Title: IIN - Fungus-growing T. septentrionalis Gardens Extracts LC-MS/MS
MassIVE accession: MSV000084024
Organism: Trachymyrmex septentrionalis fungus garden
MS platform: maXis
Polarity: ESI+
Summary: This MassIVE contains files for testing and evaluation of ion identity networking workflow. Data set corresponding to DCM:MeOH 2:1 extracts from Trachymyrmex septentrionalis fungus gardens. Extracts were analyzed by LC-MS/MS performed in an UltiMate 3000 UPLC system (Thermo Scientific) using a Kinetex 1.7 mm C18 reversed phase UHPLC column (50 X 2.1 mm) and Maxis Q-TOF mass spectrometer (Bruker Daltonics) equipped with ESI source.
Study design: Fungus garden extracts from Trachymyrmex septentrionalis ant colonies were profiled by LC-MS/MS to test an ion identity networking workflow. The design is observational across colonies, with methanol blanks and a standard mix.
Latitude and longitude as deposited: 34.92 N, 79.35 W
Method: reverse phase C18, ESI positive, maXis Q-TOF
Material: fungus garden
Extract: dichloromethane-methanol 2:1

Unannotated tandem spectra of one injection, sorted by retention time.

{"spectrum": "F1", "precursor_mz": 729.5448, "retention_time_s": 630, "mzs": [129.080, 147.057, 164.010, 220.153, 319.233, 327.292, 433.312, 433.382, 434.315, 435.322, 685.377, 685.444, 686.440, 687.447, 688.434, 711.542, 725.554, 726.423, 727.414, 727.500, 727.581, 729.550], "intensities": [4, 5, 4, 4, 7, 4, 100, 4, 20, 4, 4, 34, 38, 9, 4, 4, 4, 6, 10, 7, 4, 50]}

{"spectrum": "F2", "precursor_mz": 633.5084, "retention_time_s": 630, "mzs": [101.069, 115.963, 167.996, 169.992, 182.197, 193.119, 211.090, 235.094, 243.209, 260.236, 305.194, 337.160, 341.089, 347.219, 446.238, 519.375, 535.172, 630.512, 631.394, 631.464, 631.536, 633.503], "intensities": [8, 4, 5, 4, 4, 4, 4, 23, 3, 4, 3, 4, 5, 4, 3, 4, 3, 4, 5, 12, 10, 100]}

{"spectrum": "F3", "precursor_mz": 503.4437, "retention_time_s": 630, "mzs": [109.098, 121.101, 145.972, 147.119, 150.143, 153.025, 165.063, 213.162, 223.155, 336.291, 347.772, 370.221, 401.352, 412.283, 421.169, 434.459, 444.442, 472.458, 501.325, 501.414, 501.459, 503.444], "intensities": [8, 6, 6, 5, 6, 7, 8, 3, 3, 3, 6, 5, 6, 4, 6, 5, 4, 3, 6, 4, 3, 100]}

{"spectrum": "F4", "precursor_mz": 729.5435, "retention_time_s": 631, "mzs": [117.075, 121.062, 147.089, 194.120, 253.196, 308.284, 319.224, 433.307, 434.313, 435.322, 505.479, 543.821, 589.536, 685.353, 685.433, 686.435, 686.658, 726.413, 726.472, 727.420, 727.539, 729.539], "intensities": [7, 6, 6, 7, 7, 7, 10, 100, 32, 6, 7, 6, 8, 11, 43, 37, 6, 9, 7, 13, 14, 60]}

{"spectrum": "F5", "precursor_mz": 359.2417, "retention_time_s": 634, "mzs": [115.946, 115.961, 158.003, 158.067, 197.119, 219.151, 248.153, 259.122, 313.163, 318.136, 359.240], "intensities": [9, 8, 7, 3, 8, 6, 6, 11, 8, 7, 100]}

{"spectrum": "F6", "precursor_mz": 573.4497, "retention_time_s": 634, "mzs": [167.036, 183.007, 185.110, 194.084, 246.875, 247.092, 258.946, 398.333, 399.320, 477.206, 477.451, 490.412, 505.402, 505.459, 505.536, 506.453, 507.479, 534.476, 542.425, 571.463, 571.509, 571.569], "intensities": [8, 7, 8, 7, 6, 6, 7, 8, 7, 6, 5, 6, 7, 100, 6, 22, 9, 5, 4, 7, 16, 6]}

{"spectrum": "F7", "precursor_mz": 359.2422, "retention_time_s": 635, "mzs": [115.964, 117.923, 173.094, 250.997, 259.167, 359.238], "intensities": [11, 7, 10, 5, 4, 100]}

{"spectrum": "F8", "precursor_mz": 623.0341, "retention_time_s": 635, "mzs": [248.986, 252.942, 331.964, 345.196, 351.960, 353.954, 373.973, 393.984, 413.995, 455.046, 455.989, 457.993, 475.987, 476.997, 477.993, 493.998, 540.004, 541.001, 556.232, 558.012, 602.033, 623.042], "intensities": [7, 8, 14, 8, 9, 9, 9, 9, 7, 7, 15, 7, 17, 10, 25, 8, 60, 14, 8, 15, 7, 100]}

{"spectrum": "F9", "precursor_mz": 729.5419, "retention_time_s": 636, "mzs": [167.034, 207.096, 220.178, 317.210, 373.154, 405.235, 433.249, 433.307, 433.450, 434.310, 435.335, 436.330, 492.429, 585.489, 664.507, 685.435, 686.432, 726.405, 727.407, 727.457, 727.536, 729.539], "intensities": [4, 4, 5, 26, 4, 6, 6, 100, 4, 29, 6, 6, 4, 5, 4, 28, 18, 11, 15, 5, 29, 37]}

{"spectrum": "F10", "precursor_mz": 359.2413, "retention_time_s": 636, "mzs": [126.964, 191.073, 291.163, 296.117, 342.700, 357.275, 359.242], "intensities": [11, 8, 8, 5, 11, 9, 100]}

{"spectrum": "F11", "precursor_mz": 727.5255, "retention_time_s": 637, "mzs": [118.074, 265.258, 317.209, 318.211, 337.170, 410.225, 433.308, 434.314, 509.442, 536.479, 574.486, 641.548, 642.562, 685.425, 686.445, 697.431, 706.341, 724.412, 724.795, 725.377, 725.472, 727.535], "intensities": [12, 9, 35, 16, 9, 10, 100, 35, 11, 9, 9, 10, 11, 41, 38, 9, 9, 23, 10, 9, 14, 78]}

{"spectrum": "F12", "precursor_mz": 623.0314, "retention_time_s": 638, "mzs": [147.014, 268.992, 280.167, 290.922, 290.941, 302.939, 331.955, 365.972, 391.978, 393.969, 415.971, 416.965, 455.978, 457.975, 477.989, 540.002, 541.042, 558.015, 593.489, 602.027, 620.373, 623.037], "intensities": [11, 8, 8, 9, 11, 8, 18, 8, 13, 38, 16, 8, 8, 14, 12, 100, 12, 37, 10, 9, 13, 95]}

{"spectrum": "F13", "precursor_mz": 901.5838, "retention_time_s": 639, "mzs": [173.131, 215.100, 221.140, 275.092, 283.016, 403.218, 427.231, 515.254, 531.230, 563.256, 565.263, 591.144, 591.264, 592.267, 622.269, 623.275, 624.294, 699.539, 782.880, 885.558, 899.654, 901.579], "intensities": [14, 14, 14, 14, 16, 15, 14, 23, 26, 14, 14, 15, 100, 43, 22, 51, 19, 14, 13, 20, 85, 35]}

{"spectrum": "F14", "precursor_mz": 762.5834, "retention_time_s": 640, "mzs": [101.068, 128.030, 222.148, 222.197, 349.237, 373.178, 433.306, 434.310, 435.284, 448.349, 461.432, 492.326, 494.349, 495.355, 503.292, 538.344, 589.252, 594.397, 606.417, 650.464, 758.580, 759.560], "intensities": [19, 16, 20, 18, 19, 21, 69, 69, 17, 20, 16, 29, 29, 17, 23, 19, 25, 18, 19, 100, 24, 40]}

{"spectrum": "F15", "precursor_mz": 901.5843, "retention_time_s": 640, "mzs": [197.064, 292.122, 371.239, 453.286, 500.228, 531.198, 532.247, 563.259, 564.277, 591.261, 592.265, 622.273, 623.306, 624.285, 859.025, 869.548, 871.483, 885.537, 885.597, 897.622, 899.665, 901.577], "intensities": [15, 12, 10, 13, 10, 11, 10, 19, 19, 100, 44, 21, 15, 17, 10, 17, 12, 15, 11, 11, 44, 29]}

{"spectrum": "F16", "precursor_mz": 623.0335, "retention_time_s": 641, "mzs": [274.933, 286.939, 292.915, 307.226, 331.956, 393.962, 413.969, 415.972, 455.989, 457.989, 475.987, 476.976, 477.992, 540.005, 541.353, 553.497, 558.027, 569.472, 619.531, 620.545, 621.367, 623.038], "intensities": [10, 11, 9, 14, 10, 26, 16, 13, 15, 17, 24, 9, 32, 61, 10, 11, 43, 10, 15, 11, 16, 100]}

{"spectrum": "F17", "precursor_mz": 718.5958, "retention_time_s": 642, "mzs": [107.083, 124.938, 155.006, 182.068, 211.148, 219.105, 222.089, 230.061, 291.198, 306.203, 323.155, 352.372, 575.511, 657.600, 660.591, 684.529, 698.559, 700.598, 715.407, 716.467, 716.570, 718.597], "intensities": [2, 2, 2, 2, 2, 3, 2, 2, 2, 2, 2, 2, 3, 2, 2, 2, 2, 3, 2, 2, 4, 100]}

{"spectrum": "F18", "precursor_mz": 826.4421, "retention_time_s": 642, "mzs": [115.962, 117.072, 143.092, 167.037, 168.997, 184.084, 207.165, 281.050, 327.204, 337.274, 362.206, 505.427, 530.210, 539.441, 584.371, 641.504, 662.416, 760.624, 778.473, 822.577, 823.538, 826.437], "intensities": [8, 6, 13, 8, 8, 9, 11, 8, 8, 8, 7, 8, 7, 7, 6, 8, 8, 7, 9, 8, 8, 100]}

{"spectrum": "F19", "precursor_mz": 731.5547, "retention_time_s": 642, "mzs": [149.132, 197.112, 259.135, 284.124, 319.231, 320.230, 321.243, 321.344, 391.112, 433.307, 434.311, 464.249, 589.520, 602.474, 683.480, 694.377, 704.491, 711.533, 714.535, 727.976, 728.409, 729.407], "intensities": [17, 16, 11, 20, 21, 15, 22, 12, 13, 100, 44, 12, 14, 14, 11, 12, 17, 12, 15, 17, 20, 21]}

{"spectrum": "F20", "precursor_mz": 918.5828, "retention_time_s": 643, "mzs": [209.081, 293.095, 295.979, 361.190, 412.333, 484.232, 531.231, 551.270, 552.274, 565.238, 579.237, 580.259, 591.268, 607.254, 638.280, 639.247, 639.289, 640.286, 685.459, 886.548, 916.202, 918.578], "intensities": [25, 23, 16, 23, 17, 16, 38, 24, 26, 39, 15, 29, 16, 29, 16, 23, 60, 52, 16, 18, 25, 100]}

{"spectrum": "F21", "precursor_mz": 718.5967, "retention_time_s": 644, "mzs": [167.072, 172.130, 265.248, 318.276, 397.202, 404.246, 407.260, 420.242, 434.309, 509.240, 526.564, 616.517, 672.594, 674.473, 685.284, 698.569, 715.399, 715.563, 716.427, 716.593, 716.701, 718.598], "intensities": [4, 4, 4, 4, 5, 5, 5, 4, 4, 4, 5, 5, 4, 4, 4, 4, 5, 5, 4, 8, 5, 100]}

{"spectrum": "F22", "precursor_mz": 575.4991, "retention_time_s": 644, "mzs": [123.004, 173.132, 190.118, 223.149, 253.201, 304.146, 308.144, 330.279, 337.230, 412.334, 442.483, 505.454, 513.402, 515.507, 529.461, 537.419, 538.530, 541.464, 543.442, 573.354, 573.542, 575.503], "intensities": [5, 7, 5, 6, 5, 9, 5, 4, 5, 4, 4, 4, 4, 4, 4, 5, 7, 6, 8, 10, 4, 100]}

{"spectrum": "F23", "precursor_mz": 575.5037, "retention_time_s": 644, "mzs": [157.980, 231.147, 294.089, 393.375, 408.967, 473.426, 505.454, 511.149, 543.472, 572.459, 573.224, 573.344, 573.483, 573.867, 575.498], "intensities": [6, 6, 5, 3, 3, 6, 4, 6, 6, 5, 4, 5, 12, 4, 100]}

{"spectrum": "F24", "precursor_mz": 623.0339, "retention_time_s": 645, "mzs": [168.004, 189.089, 247.944, 250.911, 267.942, 269.937, 290.014, 291.930, 310.995, 331.958, 351.962, 393.974, 413.982, 475.996, 477.991, 540.013, 540.146, 541.008, 541.311, 558.012, 559.028, 577.451], "intensities": [15, 12, 11, 20, 12, 12, 15, 15, 14, 30, 14, 29, 21, 19, 77, 100, 19, 15, 17, 62, 15, 12]}

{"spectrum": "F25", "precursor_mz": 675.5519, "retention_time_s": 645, "mzs": [107.076, 115.957, 153.090, 167.996, 205.224, 210.854, 229.098, 277.107, 277.188, 366.083, 380.215, 391.391, 517.126, 539.432, 542.347, 586.548, 659.180, 672.517, 672.592, 673.530, 673.604, 675.551], "intensities": [2, 1, 2, 3, 2, 1, 1, 2, 2, 1, 1, 2, 1, 1, 1, 1, 1, 2, 2, 3, 2, 100]}

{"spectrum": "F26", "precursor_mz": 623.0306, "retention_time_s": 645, "mzs": [115.966, 183.950, 229.921, 262.222, 265.957, 267.943, 307.944, 329.957, 331.978, 351.965, 393.958, 415.979, 455.976, 475.975, 477.986, 540.008, 540.063, 541.008, 558.018, 621.411, 621.449, 623.034], "intensities": [9, 7, 7, 7, 8, 8, 6, 8, 7, 8, 12, 9, 11, 10, 43, 70, 8, 12, 20, 9, 8, 100]}

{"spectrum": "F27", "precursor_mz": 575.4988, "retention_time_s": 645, "mzs": [183.121, 190.923, 200.042, 206.115, 245.191, 257.137, 271.101, 363.246, 406.289, 435.014, 445.267, 471.236, 492.131, 505.478, 530.985, 539.442, 544.029, 558.488, 572.498, 573.389, 573.429, 573.467], "intensities": [86, 51, 64, 62, 75, 99, 75, 81, 57, 57, 51, 85, 57, 49, 52, 68, 45, 61, 100, 90, 38, 99]}

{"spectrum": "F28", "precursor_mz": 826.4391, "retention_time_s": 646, "mzs": [195.000, 196.174, 206.018, 257.011, 320.222, 377.275, 378.210, 380.993, 445.325, 497.325, 544.371, 631.566, 700.599, 739.567, 757.561, 759.551, 759.769, 771.407, 792.604, 823.652, 824.549, 826.439], "intensities": [11, 16, 11, 11, 13, 10, 10, 10, 17, 10, 12, 11, 12, 12, 10, 17, 13, 12, 12, 10, 22, 100]}

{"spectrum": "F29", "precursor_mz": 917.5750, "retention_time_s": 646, "mzs": [251.143, 311.112, 377.191, 480.244, 503.244, 521.259, 551.273, 552.269, 579.255, 580.259, 607.256, 608.265, 639.284, 640.305, 858.572, 875.588, 885.560, 886.517, 886.552, 887.564, 901.542, 917.585], "intensities": [13, 23, 13, 13, 16, 28, 30, 27, 61, 23, 34, 15, 98, 35, 12, 16, 21, 12, 14, 15, 15, 100]}

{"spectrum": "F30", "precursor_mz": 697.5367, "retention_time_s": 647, "mzs": [109.099, 133.103, 150.106, 159.121, 167.983, 191.138, 213.077, 245.093, 255.064, 331.179, 355.939, 443.317, 497.295, 535.493, 575.506, 575.763, 597.461, 599.538, 669.493, 695.457, 695.568, 697.536], "intensities": [9, 6, 5, 5, 4, 4, 4, 4, 3, 5, 4, 5, 4, 4, 7, 4, 5, 4, 4, 4, 5, 100]}

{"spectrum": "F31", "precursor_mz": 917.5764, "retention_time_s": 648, "mzs": [281.191, 476.230, 504.248, 521.244, 552.281, 553.270, 565.238, 579.214, 579.263, 580.265, 607.254, 608.251, 638.258, 639.281, 640.291, 641.277, 799.555, 848.620, 885.541, 886.542, 914.704, 917.577], "intensities": [11, 13, 12, 14, 28, 14, 15, 15, 58, 35, 34, 25, 20, 100, 42, 18, 20, 17, 54, 14, 13, 93]}

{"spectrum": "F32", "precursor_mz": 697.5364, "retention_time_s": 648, "mzs": [95.081, 145.101, 149.069, 161.134, 175.150, 233.081, 281.130, 332.180, 375.137, 429.332, 546.410, 557.464, 575.507, 578.458, 597.489, 599.523, 629.470, 633.494, 633.519, 693.562, 696.032, 697.536], "intensities": [11, 12, 13, 11, 9, 12, 10, 11, 13, 10, 10, 10, 20, 12, 12, 10, 12, 11, 11, 11, 12, 100]}

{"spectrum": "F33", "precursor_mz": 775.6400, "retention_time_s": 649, "mzs": [111.118, 117.073, 149.133, 183.121, 184.076, 195.097, 215.103, 314.216, 422.359, 450.398, 542.461, 578.545, 592.460, 605.415, 663.432, 682.719, 691.904, 705.355, 717.572, 732.514, 773.570, 775.643], "intensities": [3, 4, 3, 3, 3, 3, 3, 2, 3, 3, 3, 3, 3, 3, 3, 3, 2, 3, 3, 3, 5, 100]}

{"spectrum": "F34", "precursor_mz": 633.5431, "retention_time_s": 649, "mzs": [116.038, 142.086, 166.101, 173.131, 176.147, 220.997, 233.077, 235.097, 279.159, 368.180, 420.412, 457.316, 462.920, 486.417, 563.382, 568.458, 571.463, 573.508, 586.397, 630.556, 631.484, 633.547], "intensities": [6, 3, 6, 4, 3, 6, 3, 4, 3, 4, 3, 5, 3, 4, 4, 4, 3, 4, 4, 5, 10, 100]}

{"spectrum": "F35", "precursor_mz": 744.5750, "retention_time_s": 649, "mzs": [108.083, 150.067, 195.004, 290.175, 298.994, 313.276, 319.219, 320.193, 323.216, 356.266, 360.256, 515.380, 560.364, 645.449, 676.510, 676.585, 677.587, 678.601, 678.639, 698.566, 741.109, 741.587], "intensities": [4, 4, 9, 4, 4, 4, 5, 4, 4, 4, 6, 5, 4, 4, 3, 100, 34, 10, 7, 4, 4, 6]}

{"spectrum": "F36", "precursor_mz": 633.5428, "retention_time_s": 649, "mzs": [169.101, 209.038, 235.095, 236.086, 239.087, 253.111, 278.259, 279.147, 303.227, 313.273, 332.293, 352.997, 359.188, 373.259, 411.371, 467.390, 543.015, 582.500, 630.461, 631.447, 631.525, 633.539], "intensities": [3, 4, 6, 5, 4, 4, 2, 2, 3, 3, 4, 3, 3, 5, 3, 3, 3, 3, 3, 3, 4, 100]}

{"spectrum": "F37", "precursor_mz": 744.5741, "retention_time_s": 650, "mzs": [95.088, 195.006, 257.115, 320.223, 330.282, 340.217, 407.207, 433.298, 462.373, 463.308, 573.971, 676.581, 677.585, 678.489, 678.602, 679.565, 740.525, 741.139, 741.563, 742.467, 742.581, 744.568], "intensities": [4, 12, 5, 6, 5, 5, 4, 5, 5, 4, 4, 100, 47, 5, 9, 4, 5, 5, 5, 7, 6, 6]}

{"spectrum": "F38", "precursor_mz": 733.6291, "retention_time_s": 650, "mzs": [121.102, 176.140, 204.071, 229.196, 247.118, 255.194, 282.118, 293.233, 435.300, 435.334, 475.353, 645.492, 676.566, 677.576, 716.566, 717.586, 729.431, 729.587, 730.593, 731.568, 731.977, 733.627], "intensities": [6, 6, 5, 5, 5, 5, 5, 5, 7, 11, 5, 5, 10, 9, 6, 5, 7, 5, 12, 22, 5, 100]}

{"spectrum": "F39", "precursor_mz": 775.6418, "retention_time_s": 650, "mzs": [164.013, 184.072, 184.094, 195.003, 248.045, 254.105, 299.361, 305.166, 337.233, 341.018, 400.690, 403.144, 433.316, 443.334, 501.158, 578.540, 771.639, 772.542, 772.589, 772.643, 773.588, 775.642], "intensities": [11, 5, 6, 17, 5, 5, 6, 5, 7, 8, 5, 6, 5, 6, 6, 5, 7, 8, 6, 8, 11, 100]}

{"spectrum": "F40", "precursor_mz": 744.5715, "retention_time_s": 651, "mzs": [165.079, 195.001, 201.108, 251.165, 271.251, 294.124, 297.103, 319.231, 331.197, 349.193, 362.148, 399.267, 404.321, 427.319, 474.374, 676.582, 677.573, 678.586, 698.563, 714.541, 741.573, 742.519], "intensities": [6, 7, 7, 4, 6, 5, 5, 7, 6, 4, 6, 5, 5, 4, 6, 100, 30, 13, 5, 5, 5, 6]}

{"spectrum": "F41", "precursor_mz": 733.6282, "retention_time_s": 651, "mzs": [117.958, 151.012, 169.992, 184.073, 226.951, 235.245, 235.299, 253.141, 295.232, 298.104, 311.103, 311.142, 435.336, 436.323, 489.336, 607.468, 672.490, 730.401, 730.481, 730.571, 731.559, 733.625], "intensities": [10, 10, 6, 7, 7, 7, 6, 7, 7, 6, 9, 11, 12, 9, 7, 6, 6, 7, 6, 7, 34, 100]}

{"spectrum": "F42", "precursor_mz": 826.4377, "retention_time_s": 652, "mzs": [121.100, 146.066, 159.078, 195.001, 200.108, 247.057, 274.084, 360.189, 364.260, 367.109, 508.210, 597.476, 676.963, 702.013, 721.572, 756.497, 759.539, 761.557, 822.559, 822.619, 824.659, 826.435], "intensities": [12, 11, 10, 12, 12, 10, 9, 8, 11, 9, 9, 13, 9, 11, 10, 11, 9, 9, 10, 11, 10, 100]}

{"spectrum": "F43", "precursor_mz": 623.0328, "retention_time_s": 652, "mzs": [116.074, 248.909, 269.976, 274.938, 287.951, 289.938, 331.955, 347.231, 351.943, 353.953, 393.936, 393.964, 411.970, 413.973, 455.993, 475.995, 477.990, 540.006, 541.024, 558.016, 621.500, 623.031], "intensities": [10, 11, 10, 16, 12, 9, 10, 15, 10, 12, 15, 21, 12, 33, 11, 38, 50, 99, 10, 24, 10, 100]}

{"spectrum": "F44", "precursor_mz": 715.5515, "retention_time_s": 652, "mzs": [232.116, 237.218, 238.020, 245.237, 271.165, 275.178, 285.267, 319.233, 333.271, 438.212, 461.213, 465.319, 497.391, 498.410, 676.561, 683.534, 684.529, 712.391, 712.598, 713.386, 713.551, 715.548], "intensities": [9, 7, 7, 7, 7, 8, 8, 9, 7, 8, 7, 7, 15, 14, 9, 14, 13, 9, 13, 11, 13, 100]}

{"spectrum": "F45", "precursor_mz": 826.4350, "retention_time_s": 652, "mzs": [165.090, 191.102, 195.002, 200.096, 225.047, 244.118, 267.084, 294.996, 325.160, 333.186, 341.161, 427.227, 439.227, 478.484, 515.180, 521.194, 583.305, 685.546, 763.018, 791.566, 797.522, 822.892], "intensities": [34, 24, 100, 25, 27, 26, 34, 30, 25, 30, 25, 53, 24, 35, 32, 35, 25, 31, 25, 28, 29, 54]}

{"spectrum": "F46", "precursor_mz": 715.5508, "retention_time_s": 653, "mzs": [129.075, 137.129, 205.155, 213.160, 294.211, 307.154, 307.203, 308.295, 403.239, 408.850, 430.236, 461.204, 464.339, 477.348, 497.395, 503.387, 547.256, 600.543, 667.476, 683.519, 712.388, 713.405], "intensities": [46, 34, 36, 38, 34, 40, 27, 32, 30, 33, 36, 59, 27, 27, 69, 28, 27, 32, 37, 40, 100, 60]}

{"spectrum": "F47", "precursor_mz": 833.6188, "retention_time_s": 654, "mzs": [163.156, 165.094, 222.103, 249.076, 267.094, 268.082, 281.059, 283.175, 285.102, 349.211, 356.068, 361.280, 485.321, 580.370, 608.006, 675.547, 762.624, 773.605, 829.458, 830.444, 831.653, 833.618], "intensities": [20, 20, 15, 21, 14, 14, 12, 14, 14, 12, 14, 12, 16, 16, 13, 14, 13, 14, 12, 12, 19, 100]}

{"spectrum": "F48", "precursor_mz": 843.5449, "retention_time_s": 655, "mzs": [117.067, 168.106, 275.192, 301.131, 303.134, 315.208, 421.226, 441.283, 503.234, 504.241, 521.160, 545.342, 565.188, 565.251, 566.245, 673.455, 737.602, 840.140, 840.455, 841.459, 841.680, 843.539], "intensities": [13, 10, 12, 15, 11, 16, 10, 9, 66, 21, 11, 11, 14, 100, 53, 10, 10, 9, 10, 34, 11, 38]}

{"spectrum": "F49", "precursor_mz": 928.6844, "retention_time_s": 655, "mzs": [149.132, 322.202, 362.163, 364.160, 393.251, 415.443, 433.437, 449.256, 477.290, 523.235, 628.275, 693.008, 755.447, 801.535, 816.537, 843.991, 861.028, 867.677, 924.728, 926.665, 927.089, 928.682], "intensities": [12, 16, 11, 10, 11, 9, 12, 16, 9, 11, 9, 11, 13, 11, 10, 13, 10, 9, 9, 12, 15, 100]}

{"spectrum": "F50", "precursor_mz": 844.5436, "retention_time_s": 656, "mzs": [117.067, 139.076, 152.122, 169.084, 321.196, 368.246, 383.294, 503.246, 504.255, 522.258, 565.241, 566.251, 567.251, 568.257, 599.504, 699.540, 762.536, 840.913, 841.456, 841.645, 842.436, 842.647], "intensities": [10, 8, 8, 11, 8, 8, 10, 32, 16, 11, 100, 62, 18, 9, 9, 10, 9, 10, 9, 9, 30, 20]}

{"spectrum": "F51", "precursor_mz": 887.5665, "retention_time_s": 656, "mzs": [198.974, 232.177, 247.133, 298.135, 305.154, 309.067, 395.259, 489.207, 509.303, 567.286, 606.221, 717.504, 729.501, 784.228, 794.516, 816.526, 818.642, 828.618, 843.603, 884.678, 885.550, 887.566], "intensities": [10, 10, 7, 8, 9, 8, 10, 8, 8, 8, 8, 9, 7, 8, 9, 10, 8, 7, 8, 10, 11, 100]}

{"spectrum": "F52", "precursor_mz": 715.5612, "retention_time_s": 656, "mzs": [166.078, 195.182, 236.070, 253.187, 293.207, 294.213, 295.218, 315.215, 320.213, 377.316, 418.290, 423.378, 435.320, 436.327, 459.325, 461.212, 482.357, 696.551, 712.391, 713.408, 713.569, 715.571], "intensities": [4, 4, 5, 4, 74, 15, 5, 5, 4, 4, 4, 4, 7, 9, 4, 4, 4, 5, 8, 8, 9, 100]}

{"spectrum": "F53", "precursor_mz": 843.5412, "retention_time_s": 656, "mzs": [111.898, 117.095, 175.151, 245.108, 265.012, 305.208, 413.194, 474.302, 483.378, 492.191, 503.240, 504.256, 521.253, 565.243, 566.176, 566.243, 777.589, 840.444, 840.612, 841.454, 841.618, 843.544], "intensities": [12, 13, 14, 15, 13, 13, 13, 15, 12, 11, 48, 11, 28, 100, 12, 33, 13, 14, 13, 12, 24, 58]}

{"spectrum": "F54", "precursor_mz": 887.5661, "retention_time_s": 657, "mzs": [189.121, 241.074, 245.027, 297.168, 321.144, 359.203, 431.237, 442.254, 503.209, 529.383, 531.213, 553.347, 565.275, 718.446, 719.558, 720.591, 720.977, 825.588, 827.540, 827.683, 856.581, 887.562], "intensities": [6, 5, 8, 6, 5, 6, 5, 4, 6, 5, 5, 5, 5, 5, 4, 5, 5, 6, 6, 5, 5, 100]}

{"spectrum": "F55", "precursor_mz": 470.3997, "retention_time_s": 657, "mzs": [114.983, 116.973, 149.127, 186.136, 204.103, 227.157, 330.282, 379.320, 467.439, 468.230, 468.476, 470.400], "intensities": [12, 13, 8, 10, 27, 11, 10, 9, 8, 6, 7, 100]}

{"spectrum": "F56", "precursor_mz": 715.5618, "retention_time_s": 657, "mzs": [95.086, 115.965, 117.073, 124.942, 156.152, 231.112, 257.244, 288.126, 293.212, 294.217, 295.215, 365.339, 373.229, 435.270, 435.325, 445.354, 578.298, 647.510, 671.451, 713.397, 713.585, 715.566], "intensities": [6, 5, 5, 5, 5, 4, 4, 4, 64, 11, 5, 4, 6, 7, 13, 9, 4, 5, 5, 10, 7, 100]}

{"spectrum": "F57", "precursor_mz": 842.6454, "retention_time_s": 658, "mzs": [231.127, 244.110, 267.013, 321.182, 414.203, 477.267, 477.337, 496.407, 503.243, 504.248, 521.251, 562.246, 565.237, 566.246, 631.459, 655.594, 730.489, 807.191, 824.420, 838.276, 840.620, 842.641], "intensities": [14, 27, 23, 16, 14, 14, 15, 14, 56, 25, 19, 15, 68, 67, 14, 14, 31, 14, 15, 14, 29, 100]}

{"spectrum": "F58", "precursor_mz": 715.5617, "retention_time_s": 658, "mzs": [173.152, 208.025, 217.220, 283.159, 293.212, 294.214, 305.175, 321.244, 359.193, 379.158, 419.269, 422.306, 435.321, 435.346, 445.353, 478.377, 530.376, 547.216, 678.531, 691.462, 713.388, 715.565], "intensities": [7, 7, 6, 6, 37, 11, 12, 9, 6, 8, 6, 6, 7, 7, 13, 7, 5, 6, 7, 6, 9, 100]}

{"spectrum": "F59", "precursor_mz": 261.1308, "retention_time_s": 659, "mzs": [133.062, 156.086, 191.139, 200.105, 248.111, 261.131], "intensities": [16, 22, 5, 8, 16, 100]}

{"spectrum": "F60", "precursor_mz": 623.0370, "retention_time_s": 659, "mzs": [125.064, 186.959, 253.160, 265.946, 331.952, 347.221, 373.969, 393.980, 413.987, 415.970, 455.981, 475.991, 477.992, 540.006, 540.097, 558.019, 563.052, 620.444, 621.368, 621.450, 621.484, 623.036], "intensities": [11, 10, 11, 15, 19, 16, 14, 21, 12, 18, 22, 24, 22, 86, 13, 37, 10, 15, 11, 14, 13, 100]}

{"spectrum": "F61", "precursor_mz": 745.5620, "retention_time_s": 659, "mzs": [125.134, 148.892, 177.175, 185.076, 190.020, 194.998, 325.207, 333.210, 335.229, 379.305, 438.315, 519.251, 521.286, 521.314, 522.318, 557.318, 633.371, 633.447, 683.599, 719.467, 743.543, 745.567], "intensities": [12, 8, 10, 9, 11, 10, 8, 8, 19, 8, 9, 9, 12, 9, 10, 9, 9, 12, 9, 12, 13, 100]}

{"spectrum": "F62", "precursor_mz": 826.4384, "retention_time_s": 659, "mzs": [111.042, 146.084, 151.112, 183.131, 207.136, 219.160, 251.211, 330.280, 360.180, 360.291, 391.285, 480.329, 486.434, 506.340, 592.293, 607.525, 757.049, 762.584, 789.644, 791.595, 823.541, 826.443], "intensities": [10, 10, 12, 14, 18, 13, 11, 15, 10, 11, 10, 11, 11, 10, 16, 10, 12, 15, 11, 11, 13, 100]}

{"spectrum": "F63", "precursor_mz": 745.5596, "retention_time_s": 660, "mzs": [151.115, 167.059, 315.152, 317.212, 318.214, 409.219, 433.240, 487.379, 520.828, 521.302, 522.311, 566.524, 603.459, 607.577, 633.433, 633.600, 634.450, 713.517, 742.576, 743.440, 743.580, 745.564], "intensities": [5, 4, 5, 5, 4, 6, 5, 7, 4, 9, 4, 5, 5, 4, 25, 4, 17, 5, 9, 7, 7, 100]}
